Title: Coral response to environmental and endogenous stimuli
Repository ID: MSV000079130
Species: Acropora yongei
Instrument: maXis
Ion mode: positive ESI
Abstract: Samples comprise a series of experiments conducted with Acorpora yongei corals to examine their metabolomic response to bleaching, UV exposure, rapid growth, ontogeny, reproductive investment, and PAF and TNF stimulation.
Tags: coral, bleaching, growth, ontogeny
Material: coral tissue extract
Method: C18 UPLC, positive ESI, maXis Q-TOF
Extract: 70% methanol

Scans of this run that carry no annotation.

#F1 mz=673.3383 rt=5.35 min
M/Z	133.0987	163.0598	173.1347	187.1469	213.1659	215.1796	229.1973	239.1816	257.1917	331.2253
rel_int	42	68	42	41	43	100	61	42	93	47

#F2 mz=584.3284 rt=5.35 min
M/Z	104.1090	131.0870	184.0744	185.0749	288.1011	292.3459	365.1837	491.0744	566.3223	567.3112
rel_int	11	4	100	11	4	6	4	5	8	8

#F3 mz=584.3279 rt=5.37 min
M/Z	95.0526	104.1068	184.0734	185.0799	219.1011	491.9254	567.3199	568.3257	581.3523	582.3408
rel_int	9	13	100	22	11	9	9	9	12	16

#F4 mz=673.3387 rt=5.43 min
M/Z	133.1003	161.1329	163.0602	175.1479	215.1785	229.1965	241.1956	257.1893	259.2067	351.2529
rel_int	39	47	41	49	66	41	100	46	75	46

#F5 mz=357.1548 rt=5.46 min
M/Z	105.0681	131.0048	147.0287	156.0369	228.0593	237.0630	261.0273	276.1317	311.0692	357.1546
rel_int	28	31	30	75	100	30	29	62	48	33

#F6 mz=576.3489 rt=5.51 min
M/Z	103.0350	104.1076	132.0999	152.0797	184.0746	280.1938	352.8939	440.2739	560.3516	576.3519
rel_int	7	46	20	8	24	8	7	7	8	100

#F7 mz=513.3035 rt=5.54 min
M/Z	107.0468	133.1028	151.1482	159.1142	175.1474	184.0726	259.2035	357.1569	425.3190	510.2783
rel_int	23	35	21	31	38	100	41	24	22	29

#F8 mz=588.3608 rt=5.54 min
M/Z	104.1083	173.0222	184.0740	303.2639	331.2638	405.3002	406.3048	418.2925	485.2707	503.2758
rel_int	17	14	100	13	24	64	19	29	16	50

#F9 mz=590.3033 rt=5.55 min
M/Z	104.1056	175.1480	184.0714	331.2630	387.2880	405.2969	468.2581	485.2621	503.2732	504.2810
rel_int	47	29	100	41	67	64	96	25	49	29

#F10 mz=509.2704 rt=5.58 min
M/Z	123.0803	125.0977	159.1195	169.1308	181.1309	185.0475	192.1411	387.6602	506.2941	509.2707
rel_int	7	7	7	11	6	7	7	7	6	100

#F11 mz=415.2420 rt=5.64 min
M/Z	91.0558	107.0863	119.0860	120.0897	129.0511	135.0820	180.9896	191.0729	275.0270	385.1500
rel_int	8	11	100	9	8	28	9	9	9	9

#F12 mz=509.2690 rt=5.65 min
M/Z	125.0178	153.0876	225.0293	235.1600	269.1938	419.3117	421.1108	425.1186	447.7804	509.2764
rel_int	12	12	13	12	17	12	14	14	13	100

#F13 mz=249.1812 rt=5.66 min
M/Z	98.9770	102.0514	105.0702	107.0857	110.9742	119.0839	124.9922	135.0802	166.9664	209.0527
rel_int	30	20	38	100	25	33	30	37	20	20

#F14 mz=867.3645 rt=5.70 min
M/Z	136.0757	267.1341	358.1548	375.1844	453.1672	454.1744	533.2697	533.3724	534.2803	742.1945
rel_int	16	16	15	15	100	44	48	15	16	14

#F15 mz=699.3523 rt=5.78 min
M/Z	138.0353	159.0244	201.0481	213.0428	261.0574	266.1075	317.0331	342.0618	530.2776	699.3549
rel_int	15	16	17	15	20	15	15	18	31	100

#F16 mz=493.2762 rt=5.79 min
M/Z	121.1024	127.0424	133.1008	143.0872	147.1183	160.1257	163.1087	173.1353	184.0747	405.2535
rel_int	32	38	24	27	28	26	24	29	100	31

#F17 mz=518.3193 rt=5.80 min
M/Z	125.0024	156.0396	184.0737	186.0852	191.0233	222.1313	223.0369	243.0630	397.1425	425.7556
rel_int	10	11	100	10	11	10	11	10	11	10

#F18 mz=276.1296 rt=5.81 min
M/Z	98.9744	105.0702	112.9902	120.0291	131.0014	147.0292	149.0105	156.0364	173.0114	227.0195
rel_int	24	26	39	23	100	20	33	95	24	25

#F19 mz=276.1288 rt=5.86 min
M/Z	108.0190	117.0692	131.0008	131.0864	140.9888	149.0136	156.0334	191.0257	217.0373	267.1277
rel_int	20	19	100	23	23	22	28	25	25	24

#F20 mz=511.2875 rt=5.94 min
M/Z	104.1068	132.1013	133.0945	179.1168	219.0210	263.1250	349.8191	370.1852	372.3941	511.2860
rel_int	100	54	12	16	15	16	13	12	17	79

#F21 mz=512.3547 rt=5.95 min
M/Z	104.1076	105.1098	132.1038	137.1385	190.0283	203.1073	251.1964	277.1435	343.3948	512.3600
rel_int	61	6	16	6	6	7	6	6	6	100

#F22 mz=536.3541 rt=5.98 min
M/Z	104.1077	125.0978	132.1004	133.1133	193.0813	199.1251	323.1425	324.1844	354.1808	536.3538
rel_int	53	14	18	17	14	13	14	15	17	100

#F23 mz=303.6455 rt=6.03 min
M/Z	104.1064	124.9983	156.0394	159.1188	162.9450	181.0277	184.0751	211.2079	240.1030	301.2114
rel_int	60	35	23	34	24	60	100	25	30	24

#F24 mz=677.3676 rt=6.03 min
M/Z	247.0942	281.1807	348.9979	352.1952	479.2601	505.3282	510.8099	531.2485	575.7128	677.3673
rel_int	11	11	14	12	13	13	12	12	11	100

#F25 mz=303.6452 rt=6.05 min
M/Z	91.0528	104.1045	111.1210	125.0001	184.0735	212.2392	214.2355	223.0783	227.1782	249.1351
rel_int	62	32	18	20	57	100	17	19	17	18

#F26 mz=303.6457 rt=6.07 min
M/Z	104.1064	125.0011	154.9482	165.0408	184.0711	212.2386	228.9805	240.0912	263.1807	296.0540
rel_int	30	31	30	19	100	60	22	29	19	20

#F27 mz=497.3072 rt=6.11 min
M/Z	101.0297	123.0453	171.0363	184.0749	210.1104	211.0028	237.0226	269.1028	301.1634	408.2486
rel_int	16	13	15	100	13	14	14	13	18	13

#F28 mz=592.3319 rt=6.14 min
M/Z	104.1072	146.9831	185.1116	387.2897	388.2915	409.2720	410.2747	531.2507	533.2600	534.2658
rel_int	21	100	15	56	27	38	22	22	83	26

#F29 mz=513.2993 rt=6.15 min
M/Z	93.0702	119.0818	123.1136	161.1395	233.2231	243.2112	261.2182	280.9138	319.2266	513.3044
rel_int	20	18	18	24	18	21	21	17	17	100

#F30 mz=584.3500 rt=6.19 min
M/Z	104.1087	206.1600	233.1203	305.1382	481.2556	482.2431	505.1944	525.2857	526.2898	581.3712
rel_int	15	17	13	14	22	13	15	100	21	14
